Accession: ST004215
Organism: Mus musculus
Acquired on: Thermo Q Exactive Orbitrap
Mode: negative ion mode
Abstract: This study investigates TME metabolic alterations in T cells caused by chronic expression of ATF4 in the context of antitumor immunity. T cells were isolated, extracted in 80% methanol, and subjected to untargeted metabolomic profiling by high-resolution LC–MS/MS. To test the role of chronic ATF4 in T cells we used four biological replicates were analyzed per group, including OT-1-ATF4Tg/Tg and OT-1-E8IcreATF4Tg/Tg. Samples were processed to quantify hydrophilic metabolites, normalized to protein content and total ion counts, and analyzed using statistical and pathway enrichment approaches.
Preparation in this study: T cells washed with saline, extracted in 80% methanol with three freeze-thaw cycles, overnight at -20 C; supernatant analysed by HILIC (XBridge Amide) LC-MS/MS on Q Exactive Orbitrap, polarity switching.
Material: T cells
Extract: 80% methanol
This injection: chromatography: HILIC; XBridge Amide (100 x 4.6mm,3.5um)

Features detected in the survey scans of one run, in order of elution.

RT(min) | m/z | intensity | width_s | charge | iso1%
8.26 | 312.823 | 1.4e5 | 79 | - | -
8.26 | 89.016 | 1.2e5 | 7 | - | -
8.26 | 118.023 | 1.0e5 | 15 | - | -
8.26 | 143.046 | 4.4e4 | 78 | - | -
8.26 | 203.067 | 3.8e4 | 8 | - | -
8.26 | 189.088 | 3.8e4 | 71 | - | -
8.26 | 209.093 | 3.3e4 | 30 | - | -
8.29 | 179.056 | 4.7e5 | 22 | - | -
8.29 | 149.047 | 7.6e4 | 37 | - | -
8.29 | 119.039 | 7.3e4 | 52 | - | -
8.29 | 119.030 | 7.1e4 | 66 | - | -
8.29 | 160.911 | 3.6e4 | 29 | - | -
8.29 | 169.992 | 3.2e4 | 14 | - | -
8.29 | 140.841 | 2.5e4 | 15 | - | -
8.32 | 187.042 | 4.6e4 | 39 | - | -
8.32 | 152.048 | 3.2e4 | 25 | - | -
8.32 | 123.902 | 2.4e4 | 20 | - | -
8.35 | 98.967 | 3.6e5 | 182 | - | -
8.35 | 90.031 | 4.8e4 | 7 | - | -
8.35 | 242.051 | 3.2e4 | 10 | - | -
8.37 | 167.048 | 5.1e4 | 19 | - | -
8.37 | 141.023 | 5.0e4 | 39 | - | -
8.37 | 180.060 | 3.3e4 | 22 | - | -
8.37 | 231.135 | 2.9e4 | 17 | - | -
8.37 | 138.056 | 2.4e4 | 17 | - | -
8.40 | 87.045 | 5.5e4 | 17 | - | -
8.43 | 128.031 | 1.6e5 | 34 | - | -
8.43 | 116.068 | 1.0e5 | 30 | - | -
8.43 | 146.102 | 3.3e4 | 19 | - | -
8.43 | 208.074 | 2.8e4 | 20 | - | -
8.46 | 173.082 | 4.1e5 | 13 | 1 | 7
8.46 | 287.052 | 2.4e5 | 7 | - | -
8.46 | 89.001 | 2.2e5 | 12 | - | -
8.46 | 304.071 | 1.2e5 | 8 | - | -
8.46 | 116.105 | 5.4e4 | 76 | - | -
8.46 | 90.031 | 4.7e4 | 22 | - | -
8.46 | 183.963 | 4.6e4 | 25 | - | -
8.46 | 187.051 | 3.4e4 | 20 | - | -
8.49 | 89.034 | 1.3e5 | 10 | - | -
8.49 | 130.104 | 7.7e4 | 27 | - | -
8.49 | 167.035 | 7.2e4 | 140 | - | -
8.49 | 88.849 | 5.2e4 | 67 | - | -
8.49 | 214.049 | 4.1e4 | 69 | - | -
8.49 | 198.075 | 3.9e4 | 15 | - | -
8.49 | 116.929 | 2.6e4 | 13 | - | -
8.51 | 85.030 | 1.9e5 | 8 | - | -
8.51 | 154.087 | 6.0e4 | 131 | - | -
8.51 | 212.104 | 5.8e4 | 20 | - | -
8.51 | 305.045 | 4.9e4 | 22 | - | -
8.51 | 260.161 | 4.4e4 | 37 | - | -
8.51 | 167.048 | 4.1e4 | 10 | - | -
8.54 | 180.067 | 3.0e5 | 23 | - | -
8.54 | 241.012 | 4.1e4 | 8 | - | -
8.57 | 130.082 | 3.5e5 | 23 | - | -
8.57 | 362.106 | 2.7e5 | 10 | - | -
8.57 | 89.002 | 2.5e5 | 12 | - | -
8.57 | 124.002 | 2.0e5 | 13 | - | -
8.57 | 116.068 | 1.0e5 | 28 | - | -
8.57 | 400.062 | 9.3e4 | 8 | - | -
8.57 | 335.068 | 9.0e4 | 12 | - | -
8.57 | 124.001 | 8.6e4 | 25 | - | -
8.57 | 319.095 | 5.7e4 | 8 | - | -
8.57 | 384.088 | 5.4e4 | 8 | - | -
8.57 | 143.108 | 4.4e4 | 153 | - | -
8.57 | 163.015 | 3.1e4 | 30 | - | -
8.57 | 61.020 | 2.7e4 | 17 | - | -
8.60 | 89.015 | 1.5e5 | 27 | - | -
8.60 | 68.014 | 1.5e5 | 204 | - | -
8.60 | 419.171 | 1.1e5 | 7 | - | -
8.60 | 188.093 | 8.3e4 | 13 | - | -
8.60 | 123.971 | 8.0e4 | 15 | - | -
8.60 | 113.061 | 4.5e4 | 30 | - | -
8.60 | 163.080 | 4.1e4 | 42 | - | -
8.60 | 173.057 | 3.1e4 | 34 | - | -
8.63 | 88.936 | 4.2e5 | 15 | - | -
8.63 | 129.931 | 2.4e5 | 18 | - | -
8.63 | 123.862 | 1.5e5 | 8 | - | -
8.63 | 130.244 | 1.2e5 | 22 | - | -
8.63 | 317.109 | 7.3e4 | 8 | - | -
8.63 | 211.001 | 7.2e4 | 8 | - | -
8.63 | 124.153 | 6.3e4 | 12 | - | -
8.63 | 325.095 | 5.9e4 | 12 | - | -
8.63 | 118.899 | 4.6e4 | 29 | - | -
8.63 | 125.024 | 4.5e4 | 76 | - | -
8.63 | 62.021 | 4.5e4 | 59 | - | -
8.63 | 215.104 | 3.8e4 | 66 | - | -
8.63 | 100.040 | 3.4e4 | 12 | - | -
8.65 | 167.021 | 8.7e4 | 10 | - | -
8.65 | 248.973 | 8.2e4 | 22 | - | -
8.65 | 288.975 | 5.5e4 | 23 | - | -
8.65 | 433.975 | 5.1e4 | 22 | - | -
8.65 | 141.056 | 4.1e4 | 18 | - | -
8.65 | 130.101 | 4.0e4 | 15 | - | -
8.65 | 182.057 | 3.9e4 | 29 | - | -
8.65 | 128.026 | 3.9e4 | 23 | - | -
8.65 | 195.077 | 3.0e4 | 10 | - | -
8.65 | 116.058 | 3.0e4 | 49 | - | -
8.68 | 206.010 | 3.9e5 | 22 | - | -
8.68 | 124.012 | 2.9e5 | 22 | - | -
8.68 | 125.007 | 2.6e5 | 22 | - | -
8.68 | 124.011 | 2.1e5 | 23 | - | -
8.68 | 124.152 | 1.4e5 | 17 | - | -
8.68 | 79.957 | 1.3e5 | 12 | - | -
8.68 | 116.076 | 1.2e5 | 74 | - | -
8.68 | 125.004 | 9.9e4 | 18 | - | -
8.68 | 124.015 | 8.0e4 | 18 | - | -
8.68 | 199.937 | 6.7e4 | 27 | - | -
8.68 | 150.040 | 6.5e4 | 82 | - | -
8.68 | 411.992 | 5.9e4 | 18 | - | -
8.68 | 146.082 | 5.1e4 | 74 | - | -
8.68 | 521.032 | 4.9e4 | 13 | - | -
8.68 | 273.000 | 3.7e4 | 18 | - | -
8.68 | 91.055 | 3.7e4 | 40 | - | -
8.71 | 286.978 | 3.5e5 | 22 | - | -
8.71 | 197.940 | 1.6e5 | 29 | - | -
8.71 | 199.109 | 1.4e5 | 335 | - | -
8.71 | 173.046 | 8.9e4 | 12 | - | -
8.71 | 537.007 | 7.3e4 | 17 | - | -
8.71 | 499.051 | 7.1e4 | 15 | - | -
8.71 | 129.016 | 3.2e4 | 76 | - | -
8.71 | 140.072 | 2.9e4 | 20 | - | -
8.74 | 130.082 | 3.8e5 | 34 | - | -
8.74 | 221.984 | 3.7e5 | 25 | - | -
8.74 | 130.083 | 3.7e5 | 15 | - | -
8.74 | 124.003 | 3.1e5 | 12 | - | -
8.74 | 124.004 | 2.8e5 | 10 | - | -
8.74 | 271.004 | 2.6e5 | 23 | - | -
8.74 | 123.970 | 1.2e5 | 10 | - | -
8.74 | 154.062 | 6.0e4 | 61 | - | -
8.74 | 124.023 | 5.7e4 | 20 | - | -
8.74 | 232.065 | 5.5e4 | 13 | - | -
8.74 | 123.992 | 5.3e4 | 15 | - | -
8.74 | 185.118 | 4.6e4 | 198 | - | -
8.74 | 180.078 | 4.4e4 | 91 | - | -
8.74 | 123.998 | 4.2e4 | 17 | - | -
8.74 | 119.000 | 3.4e4 | 167 | - | -
8.74 | 449.948 | 3.1e4 | 10 | - | -
8.74 | 219.052 | 3.0e4 | 17 | - | -
8.74 | 129.095 | 2.9e4 | 104 | - | -
8.74 | 117.078 | 2.7e4 | 35 | - | -
8.76 | 165.040 | 1.8e5 | 27 | - | -
8.76 | 181.966 | 1.8e5 | 29 | - | -
8.76 | 139.051 | 1.6e5 | 235 | - | -
8.76 | 371.137 | 1.3e5 | 15 | - | -
8.76 | 124.044 | 7.1e4 | 23 | - | -
8.76 | 187.061 | 5.4e4 | 17 | - | -
8.76 | 167.047 | 4.7e4 | 42 | - | -
8.76 | 156.984 | 4.2e4 | 17 | - | -
8.76 | 176.046 | 3.7e4 | 42 | - | -
8.76 | 214.145 | 3.3e4 | 62 | - | -
8.76 | 293.175 | 2.7e4 | 17 | - | -
8.76 | 119.054 | 2.4e4 | 27 | - | -
8.79 | 304.071 | 1.8e5 | 12 | - | -
8.79 | 179.035 | 8.7e4 | 12 | - | -
8.79 | 133.014 | 7.2e4 | 42 | - | -
8.79 | 193.098 | 5.8e4 | 203 | - | -
8.79 | 190.055 | 3.6e4 | 17 | - | -
8.79 | 166.051 | 3.5e4 | 13 | - | -
8.79 | 203.093 | 3.5e4 | 13 | - | -
8.79 | 174.077 | 3.1e4 | 17 | - | -
8.82 | 245.043 | 3.3e5 | 19 | - | -
8.82 | 89.002 | 2.6e5 | 15 | - | -
8.82 | 241.093 | 2.5e5 | 18 | - | -
8.82 | 128.187 | 1.2e5 | 18 | - | -
8.82 | 241.012 | 5.7e4 | 7 | - | -
8.82 | 137.044 | 3.9e4 | 170 | - | -
8.82 | 114.023 | 2.9e4 | 12 | - | -
8.82 | 179.082 | 2.8e4 | 25 | - | -
8.82 | 123.034 | 2.7e4 | 17 | - | -
8.85 | 165.019 | 3.7e5 | 20 | 1 | 10
8.85 | 88.937 | 2.4e5 | 12 | - | -
8.85 | 211.001 | 8.8e4 | 13 | - | -
8.85 | 192.034 | 6.0e4 | 42 | - | -
8.85 | 119.171 | 5.9e4 | 35 | - | -
8.85 | 149.045 | 5.7e4 | 25 | - | -
8.85 | 189.077 | 5.7e4 | 34 | - | -
8.85 | 90.031 | 5.6e4 | 13 | - | -
8.85 | 168.061 | 4.4e4 | 47 | - | -
8.85 | 203.056 | 4.2e4 | 22 | - | -
8.85 | 271.103 | 3.9e4 | 13 | - | -
8.88 | 89.047 | 2.6e5 | 20 | - | -
8.88 | 212.033 | 2.6e5 | 13 | - | -
8.88 | 89.015 | 1.3e5 | 22 | - | -
8.88 | 130.070 | 8.6e4 | 30 | - | -
8.88 | 156.997 | 6.0e4 | 44 | - | -
8.88 | 119.070 | 3.6e4 | 183 | - | -
8.88 | 303.083 | 3.6e4 | 35 | - | -
8.88 | 369.121 | 3.0e4 | 10 | - | -
8.88 | 136.007 | 2.6e4 | 12 | - | -
8.90 | 196.059 | 1.6e5 | 15 | - | -
8.90 | 119.039 | 7.9e4 | 77 | - | -
8.90 | 175.061 | 7.8e4 | 34 | - | -
8.90 | 114.060 | 6.3e4 | 20 | - | -
8.90 | 275.054 | 5.5e4 | 30 | - | -
8.90 | 294.119 | 5.4e4 | 8 | - | -
8.90 | 173.004 | 4.6e4 | 47 | - | -
8.90 | 101.061 | 4.5e4 | 188 | - | -
8.90 | 138.031 | 3.8e4 | 81 | - | -
8.90 | 208.073 | 3.5e4 | 10 | - | -
8.90 | 201.077 | 2.6e4 | 24 | - | -
